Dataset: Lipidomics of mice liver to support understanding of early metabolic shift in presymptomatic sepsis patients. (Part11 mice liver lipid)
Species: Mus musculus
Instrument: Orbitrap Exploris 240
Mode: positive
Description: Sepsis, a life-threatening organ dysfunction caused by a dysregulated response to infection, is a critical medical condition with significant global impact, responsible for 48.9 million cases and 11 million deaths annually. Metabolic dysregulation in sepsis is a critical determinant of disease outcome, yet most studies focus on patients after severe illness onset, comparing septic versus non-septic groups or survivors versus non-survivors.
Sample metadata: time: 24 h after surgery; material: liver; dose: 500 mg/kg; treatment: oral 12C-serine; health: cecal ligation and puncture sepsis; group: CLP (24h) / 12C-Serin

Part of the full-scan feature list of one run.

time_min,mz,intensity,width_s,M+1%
11.16,1047.203,1.8e5,28,49
11.18,220.935,1.5e5,132,-
11.20,824.617,1.1e6,12,47
11.20,800.617,1.1e6,17,49
11.20,760.586,1.0e6,3,44
11.20,810.601,9.2e5,3,48
11.20,784.585,5.0e5,3,51
11.20,788.609,4.9e5,3,-
11.20,806.569,3.8e5,11,54
11.20,716.521,1.7e5,3,-
11.22,778.577,1.6e5,18,-
11.36,863.252,1.7e5,10,-
11.39,862.252,2.4e5,9,-
11.39,864.251,1.5e5,10,59
11.39,712.289,1.4e5,10,68
11.49,796.622,3.8e5,14,-
11.51,772.621,1.9e5,20,52
11.52,784.578,1.8e5,16,-
11.54,663.496,1.1e6,11,43
11.55,679.470,8.0e5,11,-
11.55,797.625,1.8e5,15,24
11.56,782.569,8.1e5,14,51
11.56,686.572,5.5e5,10,44
11.56,700.588,2.1e5,11,53
11.66,660.556,6.0e5,12,46
11.66,665.511,3.6e5,13,53
11.66,681.485,3.6e5,15,39
11.67,663.454,8.8e5,14,46
11.67,702.543,1.5e5,15,-
11.68,794.569,5.5e5,13,-
11.69,688.587,1.9e5,12,-
11.72,795.573,2.8e5,13,-
11.74,792.551,2.2e5,13,47
11.75,1044.204,1.9e5,17,91
11.78,684.557,1.1e6,14,49
11.78,689.512,7.2e5,15,49
11.78,705.486,5.4e5,15,55
11.79,712.588,3.3e5,15,50
11.79,622.541,1.6e5,14,38
11.79,726.603,1.5e5,13,56
11.88,838.632,7.0e5,14,53
11.89,752.559,1.1e6,13,48
11.91,813.621,2.0e5,13,29
11.97,761.644,1.9e5,14,-
11.99,862.632,4.2e5,13,52
12.00,772.621,2.2e5,14,59
12.00,778.577,1.8e5,13,-
12.00,807.635,1.6e5,13,44
12.05,782.569,8.8e5,13,50
12.07,984.236,3.7e5,13,98
12.08,1012.268,2.2e5,11,82
12.08,784.579,2.0e5,17,32
12.08,642.582,1.5e5,11,53
12.09,987.236,1.8e5,12,-
12.09,301.216,1.4e5,11,28
12.11,762.601,1.4e6,15,47
12.11,909.239,1.3e5,12,-
12.13,908.238,1.4e5,12,-
12.16,764.608,1.7e5,13,22
12.19,1044.204,2.1e5,12,92
12.23,350.892,2.7e5,133,-
12.23,740.265,1.8e5,10,-
12.27,418.880,1.3e5,130,-
12.41,612.556,1.7e5,6,36
12.42,589.480,5.6e5,11,34
12.43,584.525,3.5e5,13,41
12.43,605.455,2.7e5,13,45
12.46,728.560,1.5e5,12,-
12.48,898.295,1.5e5,11,43
12.48,872.569,1.4e5,18,-
12.49,639.496,8.1e5,11,45
12.49,655.470,5.6e5,11,47
12.49,662.572,4.5e5,11,44
12.51,758.569,1.2e6,3,54
12.51,634.541,1.1e6,10,38
12.51,948.360,2.7e5,10,82
12.51,784.583,2.4e5,3,-
12.51,676.588,1.8e5,10,54
12.53,785.653,5.6e5,16,-
12.53,920.330,3.3e5,11,85
12.54,810.599,5.5e5,17,-
12.54,897.295,3.8e5,11,-
12.57,786.655,3.0e5,14,42
12.58,811.603,2.6e5,20,-
12.61,912.236,1.4e5,11,53
12.62,686.572,2.3e5,13,-
12.63,908.238,6.0e5,12,82
12.63,691.529,1.6e5,11,52
12.64,964.301,1.4e5,13,96
12.71,798.593,1.3e5,13,-
12.73,1041.299,3.2e5,12,92
12.73,1040.299,2.8e5,12,-
12.74,660.556,7.8e5,17,46
12.74,665.511,5.3e5,17,-
12.75,718.295,4.3e5,12,35
12.75,1013.269,2.2e5,13,-
12.76,796.585,6.3e5,13,54
12.77,638.572,2.8e5,13,41
12.77,688.587,2.4e5,18,44
12.79,610.541,1.1e6,12,39
12.79,615.496,1.0e6,12,42
12.79,631.470,6.0e5,13,44
12.79,681.485,4.6e5,17,38
12.79,666.515,2.8e5,17,24
12.81,770.569,1.8e5,15,58
12.85,820.585,1.7e5,15,52
12.89,566.551,4.3e5,13,37
12.89,839.634,4.1e5,21,-
12.89,588.533,2.3e5,12,41
12.89,548.540,2.0e5,11,-
12.89,639.640,1.4e5,11,45
12.93,838.632,7.8e5,18,-
13.03,1041.300,2.7e5,8,90
13.03,1040.299,2.5e5,7,-
13.04,984.236,9.3e5,9,-
13.04,686.572,2.9e5,8,-
13.04,691.529,1.9e5,8,53
13.04,1015.268,1.8e5,7,-
13.05,1012.268,2.8e5,10,102
13.06,1100.267,1.7e5,5,49
13.06,514.395,1.5e5,9,-
13.07,988.234,2.9e5,7,-
13.07,285.221,1.8e5,5,-
13.07,565.354,1.6e5,5,-
13.07,521.327,1.5e5,3,-
13.07,687.575,1.5e5,9,-
13.07,695.019,1.4e5,6,-
13.08,755.553,2.8e5,5,-
13.08,813.438,2.8e5,6,-
13.08,602.448,1.7e5,7,-
13.08,659.507,1.6e5,3,-
13.08,869.146,1.5e5,4,-
13.09,666.603,1.2e6,5,47
13.09,313.274,1.1e6,5,19
13.09,593.514,8.2e5,5,39
13.09,683.483,4.0e5,6,34
13.09,787.076,2.6e5,6,-
13.09,624.556,2.4e5,5,-
13.09,1134.254,1.7e5,5,89
13.09,464.374,1.7e5,4,-
13.09,909.240,1.5e5,5,-
13.09,788.578,1.5e5,3,-
13.10,575.503,1.4e6,5,42
13.10,677.466,8.0e5,5,44
13.10,712.587,4.6e5,5,44
13.10,745.455,4.0e5,7,48
13.10,848.515,2.7e5,6,36
13.10,682.580,2.2e5,5,-
13.10,818.274,2.1e5,5,-
13.10,740.617,1.9e5,3,-
13.10,892.542,1.8e5,8,-
13.10,658.511,1.4e5,7,-
13.10,408.368,1.4e5,8,-
13.12,778.577,4.4e5,5,-
13.12,799.084,2.8e5,3,-
13.12,1053.532,2.2e5,5,-
13.12,673.455,2.1e5,5,-
13.12,350.254,2.0e5,7,-
13.12,1053.276,1.8e5,6,-
13.12,338.278,1.8e5,5,-
13.13,786.601,1.4e6,3,-
13.13,667.177,8.1e5,5,-
13.13,784.582,8.1e5,3,-
13.13,782.571,8.0e5,3,-
13.13,760.585,6.8e5,4,-
13.13,668.177,6.1e5,4,-
13.13,758.225,5.3e5,8,-
13.13,717.542,3.7e5,3,73
13.13,556.442,3.5e5,6,-
13.13,338.342,2.8e5,5,-
13.13,440.358,2.6e5,6,-
13.13,424.363,2.2e5,7,-
13.13,756.306,2.2e5,5,-
13.13,572.437,1.9e5,7,-
13.14,757.226,6.6e5,6,-
13.14,1067.792,3.7e5,5,-
13.14,762.559,3.7e5,3,-
13.14,665.460,2.0e5,5,-
13.15,743.547,7.7e5,12,-
13.15,727.542,4.8e5,15,-
13.15,468.389,3.8e5,13,-
13.15,540.447,2.2e5,8,-
13.16,1234.017,7.9e5,3,-
13.16,710.520,6.7e5,3,-
13.16,794.581,6.0e5,4,74
13.16,685.435,3.3e5,5,-
13.16,452.394,2.4e5,9,-
13.17,745.548,1.0e6,5,-
13.17,776.572,9.6e5,5,-
13.17,818.598,9.3e5,3,-
13.17,765.062,8.3e5,9,106
13.17,726.201,7.3e5,8,-
13.17,779.248,7.2e5,5,-
13.17,709.514,6.8e5,9,-
13.17,1093.237,5.8e5,3,108
13.17,871.636,5.6e5,2,-
13.17,438.379,5.5e5,16,-
13.17,740.218,5.4e5,16,-
13.17,765.315,5.4e5,10,-
13.17,355.070,5.2e5,3,-
13.17,859.626,4.8e5,4,-
13.17,836.957,4.1e5,7,-
13.17,806.257,2.9e5,5,-
13.18,203.086,1.2e6,5,-
13.18,770.564,1.1e6,8,-
13.18,752.556,1.0e6,4,-
13.18,803.589,9.8e5,10,-
13.18,1039.268,9.6e5,3,-
13.18,810.598,9.0e5,3,-
13.18,834.613,9.0e5,6,-
13.18,842.616,8.9e5,5,-
13.18,783.576,8.6e5,6,-
13.18,781.949,7.8e5,5,-
13.18,791.581,7.6e5,5,-
13.18,1099.320,7.2e5,4,-
13.18,789.079,7.1e5,8,69
13.18,735.875,6.9e5,8,-
13.18,720.533,6.1e5,6,-
13.18,512.416,5.4e5,8,-
13.18,1044.203,5.3e5,10,-
13.18,758.057,5.3e5,9,-
13.18,857.636,5.0e5,8,-
13.18,570.457,4.9e5,14,-
13.18,774.900,4.7e5,8,-
13.18,869.139,4.5e5,3,107
13.18,717.869,4.2e5,6,-
13.18,782.075,4.2e5,9,-
13.18,817.943,4.0e5,6,-
13.18,361.366,3.7e5,7,-
13.18,745.174,3.7e5,3,-
13.18,682.179,3.6e5,5,-
13.18,721.205,3.5e5,5,197
13.18,864.637,3.3e5,5,-
13.18,274.274,2.6e5,11,-
13.19,836.615,1.2e6,5,49
13.19,823.603,9.6e5,10,-
13.19,703.481,9.5e5,5,46
13.19,778.073,9.4e5,5,-
13.19,796.334,9.0e5,5,-
13.19,1113.334,8.9e5,5,-
13.19,840.649,8.0e5,6,-
13.19,716.526,7.6e5,10,-
13.19,796.085,7.6e5,8,-
13.19,739.548,7.1e5,14,-
13.19,881.057,7.0e5,4,-
13.19,783.326,6.9e5,8,-
13.19,748.808,6.5e5,6,-
13.19,788.830,5.9e5,7,-
13.19,285.221,5.8e5,5,-
13.19,730.871,5.3e5,6,-
13.19,526.432,5.3e5,10,-
13.19,759.230,5.1e5,10,-
13.19,1014.262,4.8e5,8,-
13.19,227.451,4.5e5,3,-
13.19,1096.810,4.3e5,10,-
13.19,767.191,4.0e5,3,-
13.19,778.323,3.9e5,7,-
13.19,746.991,3.8e5,3,-
13.19,800.087,3.7e5,8,-
13.20,768.557,1.0e6,7,-
13.20,785.578,9.7e5,3,-
13.20,774.567,9.4e5,12,52
13.20,740.549,9.3e5,12,73
13.20,339.290,9.3e5,4,-
13.20,763.563,9.2e5,6,-
13.20,662.571,8.4e5,5,66
13.20,482.405,7.7e5,14,-
13.20,846.629,7.6e5,8,-
13.20,614.550,7.1e5,5,57
13.20,893.662,6.9e5,6,-
13.20,625.237,6.8e5,6,-
13.20,718.529,6.6e5,5,-
13.20,761.438,6.5e5,3,-
13.20,812.471,6.4e5,8,-
13.20,763.438,6.3e5,8,-
13.20,799.714,6.3e5,11,-
13.20,798.087,6.3e5,9,-
13.20,779.824,5.7e5,7,-
13.20,768.939,5.4e5,8,-
13.20,714.527,5.2e5,8,-
13.20,895.000,5.1e5,6,-
13.20,783.451,5.0e5,8,-
13.20,919.674,5.0e5,10,-
13.20,760.058,4.9e5,8,105
13.20,774.319,4.8e5,5,-
13.20,523.451,4.2e5,3,-
13.20,771.899,3.9e5,4,-
13.20,759.808,3.7e5,5,-
13.21,787.078,1.3e6,3,-
13.21,772.585,1.2e6,3,-
13.21,337.274,9.4e5,5,-
13.21,818.225,9.3e5,3,-
13.21,785.200,9.2e5,6,-
13.21,818.099,8.5e5,4,-
13.21,805.092,8.2e5,6,104
13.21,735.541,7.8e5,5,-
13.21,805.344,6.8e5,6,-
13.21,724.535,6.3e5,15,-
13.21,790.957,6.2e5,5,-
13.21,650.572,6.1e5,3,-
13.21,739.258,6.0e5,5,-
13.21,768.816,6.0e5,8,-
13.21,820.102,5.7e5,5,58
13.21,756.057,5.3e5,3,-
13.21,837.865,5.2e5,8,-
13.21,592.566,5.0e5,3,-
13.21,734.297,4.9e5,6,-
13.21,771.469,4.9e5,5,-
13.21,790.703,4.8e5,11,-
13.21,785.326,4.7e5,7,-
13.21,776.320,3.0e5,8,-
13.21,691.509,2.9e5,6,-
13.22,618.582,1.1e6,6,51
13.22,1204.777,1.1e6,5,68
13.22,807.094,1.0e6,3,-
13.22,750.554,1.0e6,6,-
13.22,781.576,9.8e5,8,-
13.22,624.236,9.0e5,9,-
13.22,832.610,8.7e5,11,-
13.22,753.557,8.2e5,10,-
13.22,794.458,7.7e5,5,-
13.22,794.335,7.5e5,9,-
13.22,790.831,6.8e5,8,-
13.22,788.955,6.7e5,4,-
13.22,756.181,6.1e5,5,-
13.22,830.859,5.7e5,6,-
13.22,771.123,4.9e5,9,-
13.22,847.121,4.7e5,12,-
13.22,904.671,3.8e5,14,-
13.23,787.203,7.3e5,7,-
13.23,753.333,7.1e5,6,-
13.23,770.695,6.4e5,6,-
13.23,640.565,5.4e5,5,-
13.23,827.608,5.4e5,8,-
13.23,725.868,5.4e5,3,-
13.23,691.673,5.3e5,3,-
13.23,759.893,4.9e5,8,-
13.23,730.539,4.8e5,14,-
13.23,781.451,4.7e5,9,-
13.23,738.044,4.1e5,3,-
13.23,934.683,3.8e5,5,-
13.23,845.370,3.7e5,5,-
13.23,496.421,3.6e5,18,-
13.23,728.538,3.6e5,4,-
13.23,766.413,3.6e5,5,-
13.23,1126.084,3.5e5,4,-
13.23,710.393,3.5e5,4,-
13.23,802.088,3.4e5,3,-
13.24,814.477,7.5e5,9,-
13.24,761.561,6.7e5,7,-
13.24,839.618,6.3e5,9,83
13.24,904.474,6.2e5,4,-
13.24,767.565,5.7e5,10,131
13.24,777.948,5.4e5,8,-
13.24,786.831,4.8e5,5,76
13.24,875.646,4.6e5,12,-
13.24,794.085,4.1e5,11,-
13.24,838.115,3.7e5,5,-
13.24,789.024,3.3e5,10,-
13.26,861.631,7.2e5,7,-
13.26,808.844,7.1e5,9,-
13.26,766.236,7.1e5,9,109
13.26,828.609,6.6e5,9,-
13.26,830.609,6.6e5,11,-
13.26,815.976,6.3e5,7,-
13.26,772.445,5.9e5,5,-
13.26,810.846,5.7e5,6,-
13.26,794.209,5.5e5,5,-
13.26,834.488,5.4e5,5,-
13.26,817.979,5.3e5,8,-
13.26,776.074,5.2e5,14,-
13.26,904.274,4.8e5,3,-
13.26,743.658,4.7e5,8,-
13.26,845.494,4.5e5,5,-
13.26,849.122,4.1e5,3,-
13.26,809.094,3.9e5,6,-
13.26,733.875,3.5e5,5,-
13.26,795.962,3.5e5,8,-
13.26,452.395,2.8e5,3,-
13.27,822.603,7.6e5,7,55
13.27,756.560,7.5e5,10,-
13.27,836.115,7.3e5,7,-
13.27,745.214,6.4e5,14,-
13.27,805.216,6.3e5,10,-
13.27,774.352,5.9e5,6,-
13.27,732.542,5.6e5,4,-
13.27,785.078,5.5e5,10,-
13.27,892.661,5.5e5,10,-
13.27,790.465,5.4e5,9,-
13.27,1045.205,5.1e5,10,-
13.27,821.480,4.9e5,7,-
13.27,852.499,4.7e5,6,-
13.27,814.349,4.7e5,6,-
13.27,915.677,4.6e5,9,-
13.27,823.227,4.4e5,9,-
13.27,856.128,4.1e5,6,-
13.27,719.536,3.9e5,12,-
13.27,741.992,3.8e5,4,-
13.27,915.881,3.8e5,4,-
13.27,1100.266,3.7e5,3,-
